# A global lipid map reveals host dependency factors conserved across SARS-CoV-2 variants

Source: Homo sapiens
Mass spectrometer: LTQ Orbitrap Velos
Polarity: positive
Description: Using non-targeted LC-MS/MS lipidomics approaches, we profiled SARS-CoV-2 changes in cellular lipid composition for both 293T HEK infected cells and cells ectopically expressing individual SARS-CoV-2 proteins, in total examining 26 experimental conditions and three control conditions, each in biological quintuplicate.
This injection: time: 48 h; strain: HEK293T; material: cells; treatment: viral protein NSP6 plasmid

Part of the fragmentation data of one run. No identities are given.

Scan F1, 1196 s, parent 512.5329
242.222 81
269.259 64
270.320 327
271.313 999
289.320 602
482.812 37
483.585 85
494.566 209
495.549 762

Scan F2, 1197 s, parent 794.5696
184.073 304
185.094 55
611.593 215
735.553 999
736.159 36

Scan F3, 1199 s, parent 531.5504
105.001 90
174.958 34
204.888 36
215.941 36
259.314 158
271.314 999
274.759 37
289.325 283
403.367 44
440.749 36
442.841 37

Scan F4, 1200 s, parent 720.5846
184.074 999
185.078 273
186.079 110

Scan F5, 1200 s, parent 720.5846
184.086 999
185.067 278
186.048 133

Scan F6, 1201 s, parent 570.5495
121.161 38
123.046 71
125.093 26
135.026 83
137.109 40
149.108 58
151.128 46
153.071 34
158.132 41
163.200 27
172.125 23
207.194 44
225.160 430
254.254 196
271.308 54
272.285 999
328.299 111
496.468 121
514.592 35

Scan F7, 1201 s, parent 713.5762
109.102 34
184.077 35
225.223 24
324.038 21
570.550 122
571.552 139
572.557 999
574.865 23
654.459 31

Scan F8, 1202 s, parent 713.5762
570.666 110
571.691 148
572.644 999

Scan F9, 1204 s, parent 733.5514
120.967 478
145.999 50
164.009 999
184.075 123
225.223 24
272.298 31
401.209 38
419.220 27
448.284 74
570.551 797
592.533 794
610.545 33
690.511 236
733.554 65

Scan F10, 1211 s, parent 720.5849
184.050 20
184.074 999
185.078 271
186.079 112

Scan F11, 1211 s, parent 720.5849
184.025 999
185.011 322
185.979 120
677.647 22

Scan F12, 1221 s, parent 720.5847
184.074 999
185.078 253
186.079 108
720.586 26

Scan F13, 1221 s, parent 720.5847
184.036 999
185.049 323
186.023 110

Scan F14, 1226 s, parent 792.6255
184.033 296
605.697 80
606.738 63
607.670 422
650.589 29
651.590 999
733.523 384
734.599 990
749.576 58
774.645 84

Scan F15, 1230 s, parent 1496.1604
733.411 22
734.585 579
735.613 919
736.595 402
748.512 72
749.646 119
750.718 75
759.929 42
760.638 551
761.620 999
762.600 535
774.665 75
775.632 135
776.643 81
918.804 78
919.707 35
943.561 35
944.816 51
945.784 33
1437.191 79

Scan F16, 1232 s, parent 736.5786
184.074 999
185.078 269
186.079 110

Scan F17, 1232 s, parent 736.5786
184.032 999
185.040 276
186.119 125

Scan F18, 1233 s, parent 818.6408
184.002 999
480.333 52
578.334 148
633.442 70
677.700 134
759.976 67
760.595 595

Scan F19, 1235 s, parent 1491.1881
730.617 77
731.658 556
745.765 27
760.599 886
761.564 48
774.618 95
942.458 66
943.660 999

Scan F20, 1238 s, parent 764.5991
184.074 999
185.078 445
186.079 479
187.082 111
188.084 22

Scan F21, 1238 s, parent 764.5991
184.032 999
185.046 410
186.049 402
187.046 108
721.572 32

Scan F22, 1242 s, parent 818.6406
184.107 115
633.653 508
677.667 95
758.833 22
760.598 999
761.235 44

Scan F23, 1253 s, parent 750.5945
146.983 137
184.074 999
185.078 230
186.079 101
604.543 42
626.522 53

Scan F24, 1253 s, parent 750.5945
184.092 726
185.080 206
186.153 58
604.680 55
625.617 205
626.627 999

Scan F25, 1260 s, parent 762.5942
184.067 999
185.063 223
186.060 77
415.286 20
441.368 44
480.373 28
506.357 92
719.596 57

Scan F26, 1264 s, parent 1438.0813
577.584 131
578.614 494
579.685 553
705.811 159
717.755 463
719.750 273
762.539 999
763.677 375
803.804 46
1377.832 173
1420.988 197

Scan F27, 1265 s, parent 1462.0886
603.700 999
717.244 434
718.687 443
744.396 744
759.847 367
876.560 449
884.652 51
913.639 319
1403.184 449

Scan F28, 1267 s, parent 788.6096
184.054 999
185.069 214
186.085 59
506.321 43

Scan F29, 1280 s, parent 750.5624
146.983 33
184.074 999
185.078 220
186.079 78

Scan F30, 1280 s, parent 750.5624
184.068 999
185.042 219
186.135 37
359.262 21
364.298 94
387.349 38
390.266 25
392.340 101
607.382 29
608.654 46
609.609 36
625.610 143
626.553 194
627.499 23
651.663 21
663.562 181
706.497 221
707.613 142
732.692 32

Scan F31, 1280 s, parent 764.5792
280.346 37
361.313 37
378.321 999
387.324 525
404.354 163
623.537 42
663.560 20
746.618 173

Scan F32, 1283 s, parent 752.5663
266.242 21
362.313 29
363.310 412
364.251 569
389.321 300
390.251 999
390.952 48
611.529 416
665.454 34
693.491 36
709.594 26
734.543 296

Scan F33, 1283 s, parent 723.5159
184.146 71
185.173 38
186.119 45
187.058 27
292.306 28
441.441 26
577.691 82
598.874 38
599.579 529
603.701 137
608.547 60
625.594 999
663.495 112
664.516 568
665.420 22
679.656 59
680.597 86
706.442 188

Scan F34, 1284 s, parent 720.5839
184.034 999
185.043 265
186.128 109
479.527 46
480.431 35
481.422 24
482.406 21
579.669 34

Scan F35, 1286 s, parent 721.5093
95.038 23
133.086 30
133.878 26
184.074 999
185.078 490
186.079 463
187.082 115
188.083 27
233.756 23
337.938 23
351.846 27
398.135 25
492.899 26
499.277 28
536.547 29
586.744 31
607.395 64

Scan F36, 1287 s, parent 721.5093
184.044 999
185.157 587
186.122 402
187.077 77
235.261 23
335.330 23
379.216 69
384.258 46
422.351 22
479.469 28
480.427 96
481.394 38
482.284 55
534.501 30
537.684 35
542.503 22
598.775 30
607.394 97
662.466 22
663.471 536
664.612 50
679.435 22
704.858 60
705.501 346
706.125 27

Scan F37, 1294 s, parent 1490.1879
720.575 93
744.553 820
745.579 999
746.564 697
758.601 117
759.561 137
760.603 101
770.695 84
927.552 63
928.569 87
929.562 56
1430.400 36
1431.185 48

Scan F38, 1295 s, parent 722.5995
184.074 999
184.095 30
185.078 259
186.079 109

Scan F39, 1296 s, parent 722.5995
184.043 999
185.034 266
186.040 136

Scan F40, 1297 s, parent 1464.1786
720.584 999
734.633 98
744.573 658
758.589 115
903.597 51
927.696 89
1405.228 33

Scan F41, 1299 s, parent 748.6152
184.027 999
185.036 261
186.040 104
386.266 36
483.300 21
607.540 84
625.538 35
705.507 609

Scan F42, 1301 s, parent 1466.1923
720.595 999
721.653 85
722.693 30
734.614 149
744.607 36
745.823 118
746.667 971
760.069 25
760.700 126
903.652 88
929.539 89
1407.302 54

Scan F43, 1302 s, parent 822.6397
184.062 999
185.064 34
639.584 146
681.708 21
762.993 90
763.635 576

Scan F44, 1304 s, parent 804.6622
184.095 86
185.158 54
385.257 78
386.398 163
387.378 99
390.406 38
418.360 367
419.397 494
420.338 283
464.383 62
484.313 37
605.646 444
619.659 545
657.091 30
662.667 40
663.627 999
664.528 34
680.764 35
681.813 36
744.708 35
745.601 800
746.763 274
761.559 853
762.709 46
768.803 68
774.481 92
786.586 136
787.531 40

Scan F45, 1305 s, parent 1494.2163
745.658 32
746.687 618
747.659 999
748.655 547
760.670 87
761.679 170
762.697 76
929.768 35
930.708 100
931.710 53
1435.283 74

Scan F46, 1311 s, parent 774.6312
184.082 999
185.058 185
186.043 45
731.548 136

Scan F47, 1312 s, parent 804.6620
292.273 24
390.248 999
415.274 586
523.254 33
619.555 42
663.627 92
746.604 20
786.608 130

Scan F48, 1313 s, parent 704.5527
184.137 23
313.290 28
314.287 48
339.346 243
340.307 316
341.319 264
364.301 679
365.289 999
366.271 643
390.291 106
391.314 201
392.297 133
686.530 503

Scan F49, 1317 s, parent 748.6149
167.980 28
184.074 999
185.078 255
186.079 104

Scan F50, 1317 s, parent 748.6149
184.029 999
185.034 297
186.040 127
705.462 23

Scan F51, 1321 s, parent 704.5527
311.256 29
312.333 36
313.304 21
339.296 243
340.338 380
341.359 232
364.268 715
365.287 999
366.301 585
390.273 38
391.329 40
392.338 130
393.327 151
394.322 100
563.566 954
685.602 21
686.587 456
